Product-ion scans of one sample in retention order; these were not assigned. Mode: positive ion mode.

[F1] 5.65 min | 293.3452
Major (above 20% of base peak):
160.1318
Minor (below 20%):
161.1408 291.1917 139.0713 127.0940 158.9789 200.9751 263.2180 273.2156 282.1213 175.0278 277.1767 227.1769 142.1172 291.1461 140.1080 193.1155 139.1229 236.0402 274.2198 259.2014 290.9797

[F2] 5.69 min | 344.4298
Major (above 20% of base peak):
255.2295 342.3009 256.2326 332.3086 144.1025 161.8848 327.2534 297.2518 307.2630 282.2816 285.2751 244.7367 251.1755 304.3193 338.9614 164.0745 194.8948 163.9930 301.1238
Minor (below 20%):
302.0257 258.1197 281.2463

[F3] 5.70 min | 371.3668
Major (above 20% of base peak):
255.2294 311.1257 207.1173 268.2659 216.0079 299.0625 115.0320 131.0000 135.1153 369.2171 228.1286 369.2845 269.2373 257.8768 355.2908 352.7636
Minor (below 20%):
269.2667 369.0819 277.9491 352.3788 256.0300 256.1287

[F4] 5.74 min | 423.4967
Major (above 20% of base peak):
320.2935 322.3161 221.1328 152.0882 152.1570 174.0293 110.1028 299.2352 223.1049 321.2997 149.9632 353.0223 327.1604 344.1472 421.1960 108.8516 344.9634 149.1286 304.9589 263.8840 362.9196
Minor (below 20%):
209.1214

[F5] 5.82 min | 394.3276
Major (above 20% of base peak):
375.2932 392.4419 251.0874 390.7094 241.1918 318.2667 251.0022 329.2544 356.9733 375.2508 257.7811 357.2403 377.2849 320.9561 381.9838 392.2409 188.9983 375.2007
Minor (below 20%):
266.1999

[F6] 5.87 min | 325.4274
Major (above 20% of base peak):
140.9362 323.1381 266.2617 227.0392 285.2822 281.2888 141.0978 211.1808 177.0027 193.1960 307.2250 277.0976 307.3052 323.2527 145.8156 286.2846 182.1167 239.0521 261.0567 323.0987 310.3124 253.9999

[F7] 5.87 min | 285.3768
Major (above 20% of base peak):
243.1344 103.0717 192.9748 202.9974 283.1520 161.0632 237.1576 283.0549 193.9947 215.1405 101.8892 283.2290 247.2462 267.1912 215.1988 224.9513 225.1812

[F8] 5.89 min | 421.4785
Major (above 20% of base peak):
318.2687 320.3045 211.0653 151.1083 259.1731 283.1455 361.2763 419.1587 133.0970 283.0685 378.1982 355.1453 195.1148 267.1653 387.2526 419.2035 390.3364 129.0557 274.0160 342.2819 262.0771 143.1584

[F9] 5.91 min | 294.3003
Major (above 20% of base peak):
160.1301
Minor (below 20%):
161.1349 100.0696 246.0805 94.0654 104.0619 236.2728 142.1221 155.1660 194.1596 113.9972 234.8253 112.1058 226.8743 234.1214 273.0909 275.1929 114.0886 250.9866

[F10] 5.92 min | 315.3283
Major (above 20% of base peak):
313.1933 135.0022 245.0858 257.2639 203.0824 95.0076 133.0739 313.2355 149.0070 166.9701 299.2143 175.0280 248.8947 297.2933 298.3132 211.0622 105.1303 240.0499
Minor (below 20%):
256.1672 290.0847

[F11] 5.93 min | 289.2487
Major (above 20% of base peak):
193.0216 287.0828 160.1276 251.0937 233.0932 273.2224 154.8291 237.0901 91.9754 287.2009 271.0461 247.1584 233.1177

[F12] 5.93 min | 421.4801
Major (above 20% of base peak):
349.1703 298.9663 167.9743 334.2050 318.6680 337.1287 144.0691 103.0393 262.8439 208.0807 419.2233 250.0857 387.0053 287.9128 231.1773 234.8526 419.2913 356.1880 122.8720 219.1250 283.1685 362.0667

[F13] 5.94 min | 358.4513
Major (above 20% of base peak):
305.2400 315.1788 342.2593 269.2408 109.9879 135.0784 285.1912 288.9571 181.0949 107.9626 138.1320 225.0914 341.2073 356.3007 286.2642 300.1683 297.2829 264.9612

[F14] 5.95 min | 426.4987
Major (above 20% of base peak):
307.2600 308.2683 123.1156 134.0835 418.0833 307.2039
Minor (below 20%):
350.1937 267.0642 297.0154 330.1613 371.1877 133.0762 315.0093 315.1753 391.3154 157.1228 237.2341 95.0910 218.0454 404.6647 342.9702 357.1436

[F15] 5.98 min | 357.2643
Major (above 20% of base peak):
355.1469 314.1848 357.2636 263.2375 158.0195 249.2493 344.9850 133.0968 181.0821 269.2404 296.3161 342.1893 287.1671 113.0896 338.3463 314.2151 333.1871 272.9724 291.2684 296.2887
Minor (below 20%):
338.2768 166.2072

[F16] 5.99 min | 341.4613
Major (above 20% of base peak):
296.2960 223.0629 339.1813 149.0239 111.0883 296.2133 298.2888 293.1562 297.2950 317.0963 303.1542 323.2307 339.2551 120.0824
Minor (below 20%):
203.1418 240.2285 282.1682 159.1119 339.6946

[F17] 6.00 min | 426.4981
Major (above 20% of base peak):
307.2592 333.1652 385.2144 115.0320 363.3588 406.1388 113.0579 253.2153 298.1548 127.9637 424.1714 286.0823 99.0411 365.0524 308.2946 313.2070 357.1470 381.2723 270.8428 349.2780 201.2037 413.2919

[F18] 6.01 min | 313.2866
Major (above 20% of base peak):
99.1163 167.1037 243.2231 141.0849 224.0626 259.1277 284.9257 177.0555 131.0000 174.9884 142.9939 297.2964 157.1177 311.1538 265.1683 311.2275 230.2493 311.1784 270.0477 308.8661
Minor (below 20%):
133.0210

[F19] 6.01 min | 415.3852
Major (above 20% of base peak):
412.3863 413.2534 413.2140 413.3728 373.1759 354.8784 155.0271 356.1953 375.1620 323.6995 257.1169 412.2489 368.0124 296.2235 399.2191 393.2068 255.1393 295.2656 394.2057 355.1530 325.0829 335.1512

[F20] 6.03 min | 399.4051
Major (above 20% of base peak):
296.2914 297.2988 357.1588 243.1301 358.1810 240.9044 355.1522 295.2586 378.1666 313.2071 397.3658 298.3060 356.1596 397.2884 308.8626 358.1509 379.2004 302.1537 340.1972 281.9677 397.2299

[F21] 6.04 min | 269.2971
Major (above 20% of base peak):
267.1853 98.9808 181.1886 211.1025 223.2056 229.0161 108.0867 134.9882 249.2211 137.0932 211.1372 253.2299 147.0749 223.0481 267.1572 254.2217 142.9963 94.8660 158.9614

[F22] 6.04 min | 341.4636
Major (above 20% of base peak):
239.0918 184.0740 296.2921 317.3160 177.0158 321.2412 213.0527 239.1564 261.1851 339.2493 239.2395

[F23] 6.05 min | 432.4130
Major (above 20% of base peak):
367.1457 269.1722 144.0787 309.1391 351.2039 199.1262 298.2752 95.9330 392.1542 243.1612 98.9758 358.2490 251.0905 429.2437 221.8166 362.2296 140.8605 273.2355 289.1093 341.1632 361.0338 430.3438

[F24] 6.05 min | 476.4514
Major (above 20% of base peak):
429.1901 351.1289 395.7205 249.1206 336.1977 243.1488 364.3838 387.1463 329.1931 369.1344 277.1570 214.1521 369.0401 395.2338 247.7469 350.1415 393.1518 433.3927 383.9542 428.1890 460.2754 344.3166

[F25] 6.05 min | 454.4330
Major (above 20% of base peak):
411.1601 258.1838 311.2032 331.9063 386.1486 269.0580 341.2000 452.3017 343.0807 377.2154 283.1518 132.9729 221.1325 281.0230 217.1413 442.2610 413.2840 394.1703 443.2951 193.0272 333.1690 371.1589

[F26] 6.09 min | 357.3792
Major (above 20% of base peak):
355.1520 338.3426 305.1011 292.2304 165.1648 233.7744 299.1640 317.9297 355.2816 296.2855 304.2987 315.1824 297.2384 297.2899 322.3229 185.9280 264.9386 355.0999 269.2506 341.7406 314.1659 315.2884

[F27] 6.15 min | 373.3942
Major (above 20% of base peak):
371.1586 333.1412 184.1037 133.0991 291.1292 333.1944 189.1378 280.0098 120.0518 371.2796 362.6537 320.2363 289.1532 357.0898 227.8763 335.1623 357.1462 196.9923 268.2621 136.9185 338.0536 331.1382

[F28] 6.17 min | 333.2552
Major (above 20% of base peak):
166.0379 322.3264 147.1135 215.0819 289.9015 118.0739 285.1206 238.9873 108.1115 301.1274 315.1929 119.0793 287.0019 331.6562

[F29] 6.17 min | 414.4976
Major (above 20% of base peak):
295.2599 354.0694 296.2614 189.0065 321.2092 344.2094 327.1888 403.7925 158.9639 216.9918 290.9493 377.2578 412.2679 371.1621 356.9996 127.8557 171.0936 281.2416 412.1965 292.9825 357.9402 131.1003

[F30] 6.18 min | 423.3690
Major (above 20% of base peak):
322.3061 292.0603 421.2138 230.1468 404.3405 253.2043 238.0991 367.1923 392.2527 216.1338 233.1693 304.1945 82.9762 374.6883 407.2907 325.8548 413.7898 199.2020 207.1002 341.2073 420.2709 133.0784

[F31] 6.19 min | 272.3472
Major (above 20% of base peak):
255.2285 135.0021 253.2139 158.9590 232.1799 128.1101 217.2117 258.0049 221.0320 211.2212 212.2027 252.2365 254.2408 256.2407 127.1121 199.0111
Minor (below 20%):
255.7597 213.0732 156.0372

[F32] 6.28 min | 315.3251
Major (above 20% of base peak):
126.0597 257.9566 300.1956 202.9715 267.2102 205.0178 139.0525 313.2036 251.0651 287.3051 239.1286 313.3654 288.1963 301.2549

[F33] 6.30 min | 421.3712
Major (above 20% of base peak):
341.2636 146.0943 191.1434 331.2119 282.0878 99.0767 393.7435 209.9937 323.1492 365.1300 222.0031 179.9986 278.2377 315.1432 419.2352 256.8266 419.1740 126.0530 212.8668 339.1482 343.2758 402.3501

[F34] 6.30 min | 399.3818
Major (above 20% of base peak):
299.1596 283.2612 319.2797 199.0726 337.2673 300.1354 321.2946 118.9381 354.0541 393.4079 252.7579 359.1908 344.2018 214.9242 300.1655 300.9339 304.8506
Minor (below 20%):
263.8770 268.2619 297.2140 305.1285 339.1555

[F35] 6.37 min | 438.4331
Major (above 20% of base peak):
371.1651 134.9998 336.3291 146.0920 416.2545 436.3323 282.2653 283.2590 394.9293 245.1324 227.1981 423.2582 363.3135 435.2962 351.7071 387.3147 183.9931 322.2943 228.2009 324.1796 221.1710 308.1568

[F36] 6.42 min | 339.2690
Major (above 20% of base peak):
301.1429 337.2234 143.0724 337.0699 208.1666 98.9796 280.9927 337.3169 337.1905 185.1066 299.9681 260.9148

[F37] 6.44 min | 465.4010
Major (above 20% of base peak):
385.2921 463.7765 463.2758
Minor (below 20%):
425.1863 341.1996 230.0651 397.2375 423.2905 168.1057 352.9953 117.0834 441.2609 199.1147 166.0891 177.1030 439.2652 190.9564 388.3056 316.0516 362.2253 375.1155 369.2309

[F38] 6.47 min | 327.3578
Major (above 20% of base peak):
285.2788 135.0019 161.0957 289.1529 193.1071 285.0262 191.1791 237.2399 92.0478 325.2297 130.9976 286.2874 249.2459 269.0772 118.9966 193.1569 213.0554 267.2687 104.9853

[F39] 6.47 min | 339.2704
Major (above 20% of base peak):
301.1404 245.0012 135.0019 211.2064 324.3296 281.9407 220.9902 335.9419
Minor (below 20%):
268.7933 302.0255 281.3329

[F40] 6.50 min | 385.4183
Major (above 20% of base peak):
297.2864 366.3388 234.9899 383.0697 383.2762 237.2188 223.0601 244.9829 383.2216 249.0673 245.0328 305.0976 336.9900 371.2414 107.0219 133.0785 381.4319 221.1089 225.0467 283.0381 367.2496 323.2524

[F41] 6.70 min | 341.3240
Major (above 20% of base peak):
270.8853 339.3387 173.0203 300.1542 325.2837 229.9716 302.2297 160.0494 110.0755 266.2451 302.7003 337.1832
Minor (below 20%):
190.9179 225.0763

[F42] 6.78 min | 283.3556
Major (above 20% of base peak):
167.1448 115.9900 193.9986 229.2058 268.2880 281.1996

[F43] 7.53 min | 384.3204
Major (above 20% of base peak):
368.3882 369.3862 338.3795 346.2838 272.0610 207.0488 270.1395 316.0804 355.8053 313.2073 350.3798 95.0813 171.0313 185.9118 369.2888 382.0463 102.0620 369.4188
Minor (below 20%):
75.9501 191.1409 352.3157 267.2659

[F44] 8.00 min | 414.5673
Major (above 20% of base peak):
396.4189 397.4197 366.4065 398.4207
Minor (below 20%):
352.3901 370.3146 410.0668 394.4000 329.9412 369.8705 345.1741 379.4117 97.0963 109.0987 367.4063 344.2985 150.9737 385.2502 268.0083 137.1284 94.9165 215.0180

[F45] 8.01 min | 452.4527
Major (above 20% of base peak):
382.2996 381.2970 450.7874 441.8138 337.7176 341.1122 449.2933 450.7505 162.1384 442.3201 111.0360 307.2496 298.1656 226.9524 90.9782 207.0518 165.8254 394.2340 450.3282
Minor (below 20%):
110.0214 403.2654 450.2817

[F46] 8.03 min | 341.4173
Major (above 20% of base peak):
171.1381 293.1737 135.0046 339.2795 129.9116 285.2790 267.2662 177.1114 303.7301 268.8821 299.9447 239.2276 203.0769

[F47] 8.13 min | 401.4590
Major (above 20% of base peak):
332.9406 255.2696 370.3030 88.9887 383.4052 382.4150 187.0999 197.2216 349.0890 106.9540 127.1425 291.2688 216.1370 369.3923 141.1620 399.3192 189.0943 100.1155 201.0911 283.2624 189.9572 247.0148

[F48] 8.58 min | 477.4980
Major (above 20% of base peak):
411.3427 351.1984 221.1376 254.1418 276.1621 232.1270 166.0879 199.1264 133.0804 340.7117 466.8468 341.3415 340.2054 385.3633 466.3568 298.6800 247.1306 358.7693
Minor (below 20%):
471.3299 262.1414 437.2270 211.1173

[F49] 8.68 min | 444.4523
Major (above 20% of base peak):
441.7554 226.9495 247.0681 408.2838 409.2010 309.9832 376.8837 378.1015 437.8329 144.9688 291.8873 331.0771 442.3369 262.9443 310.9053 425.3246 275.1106 306.9149 425.3697 442.4541 333.4129 386.9315

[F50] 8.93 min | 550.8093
Major (above 20% of base peak):
298.3442 548.6097 299.3463 300.3517
Minor (below 20%):
548.8363 370.1848 528.9562 187.1024 503.2638 417.9216 287.1409 288.9172 517.3553 511.0654 314.2673 150.1950 280.2636 291.1776 294.3199 321.1494 430.9077 443.1622

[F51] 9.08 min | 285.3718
Major (above 20% of base peak):
257.2481 129.9343 143.1037 120.0019 158.0198 187.1648 230.2076 103.0697 159.1323 268.2985 153.1330 158.9567 217.0977 257.0313 283.1523
Minor (below 20%):
258.2504 260.2378

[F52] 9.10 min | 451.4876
Major (above 20% of base peak):
135.0034 382.2998 314.0275 449.1302 430.9035 253.0150 314.9977 449.2525 416.7508 385.1686 381.2928 245.9249 383.7601 449.1977 449.2904 249.9195 317.0191 332.8030 358.3062 448.8477 78.0367 135.0255

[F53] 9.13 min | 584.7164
Major (above 20% of base peak):
581.4014 315.0003 582.4033 134.9953 255.2374 582.2975 450.9795 582.9034 337.2284 227.1958 449.9996 351.0255 517.3782 232.0168 226.9498 174.9969 369.1636 520.3742 265.9572 270.9846 569.3445 582.3105

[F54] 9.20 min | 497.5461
Major (above 20% of base peak):
226.9482 362.9255
Minor (below 20%):
495.5714 494.7877 227.1958 226.9889 329.2375 455.3043 493.5270 300.2900 429.1750 494.8528 494.2390 381.3165 393.3425 411.2774 153.8358 158.9645 87.0474 402.3557 494.5797 255.1530

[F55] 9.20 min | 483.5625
Major (above 20% of base peak):
481.2582 481.3297 481.3596 243.9477 370.4302 481.8342 135.0025 247.1530 480.5204 481.5198 344.0445 316.3113 317.0833 95.9957 441.3000 481.3465 226.9469 208.0527 242.1732 442.3084 480.3634 265.9671

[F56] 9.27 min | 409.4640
Major (above 20% of base peak):
135.0000 404.9256 139.1092 270.9745 142.1152 272.9795 296.9071 407.1775 271.9753 279.1220 390.1282 242.0056 272.0007 187.1458 257.0952 365.8787 250.1554 252.0725 247.1495 272.9434 206.9660 341.2079

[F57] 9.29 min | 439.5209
Major (above 20% of base peak):
437.2362 253.9017 393.7009 259.1154 424.4498 371.2993 262.2155 436.6678 243.2888 228.7968 277.0215 437.3990 372.8999 406.4645 419.2279 322.2947 135.0023 225.2619 437.3546 257.0568 330.3136 188.8071

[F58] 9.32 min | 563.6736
Major (above 20% of base peak):
255.2653 313.3041 226.9515 117.0912 175.1317 430.9103 198.2291 561.3936 197.2256 294.9370 314.3111 113.1299 562.0369 134.9954 349.2641 298.3343 217.1887 251.1920 129.0987 380.9470 389.3584 99.0730

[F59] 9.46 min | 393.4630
Major (above 20% of base peak):
330.3897 339.6879 263.1896 134.9977 259.2853 391.2097 364.2287 388.7774 309.9798 303.8238 158.9617 264.2689 298.0249

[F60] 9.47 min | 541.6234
Major (above 20% of base peak):
270.9737 200.8571 338.9695 539.3390 539.3792 408.8913 338.0200 182.8938 336.9196 134.9978 255.0668 474.9459 539.9915 481.2047 272.9795 256.9644 377.1349 538.2866 108.1386 449.2101 247.0150 129.9865

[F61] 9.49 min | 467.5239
Major (above 20% of base peak):
264.9618 378.1986 134.9978 131.0027 265.9739 326.0928 393.3264 407.3440 265.9507 367.9830 465.2934 107.9174 137.0517 295.9369 465.1560 373.8924 114.9854 464.3153 448.6877 385.1570 463.0470
Minor (below 20%):
380.9510

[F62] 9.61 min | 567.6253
Major (above 20% of base peak):
226.9462 362.9249 294.9359
Minor (below 20%):
467.3636 265.9664 343.9366 534.3369 564.3405 564.6496 565.3833 280.2565 414.2881 530.8745 564.9174 430.3229 142.0534 331.1783 406.7651 565.6979 181.0977 363.9373 365.1897

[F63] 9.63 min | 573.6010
Major (above 20% of base peak):
570.3184 570.4240 571.3818 134.9998 541.3696 356.9171 345.1939 509.2487 548.9844 311.9233 300.9826 336.9170 571.0536 506.7820 565.8966 226.9493 571.4198 356.0718 570.5307 571.2961 132.9890 158.9690

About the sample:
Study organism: Homo sapiens
Instrument: maXis
Dataset: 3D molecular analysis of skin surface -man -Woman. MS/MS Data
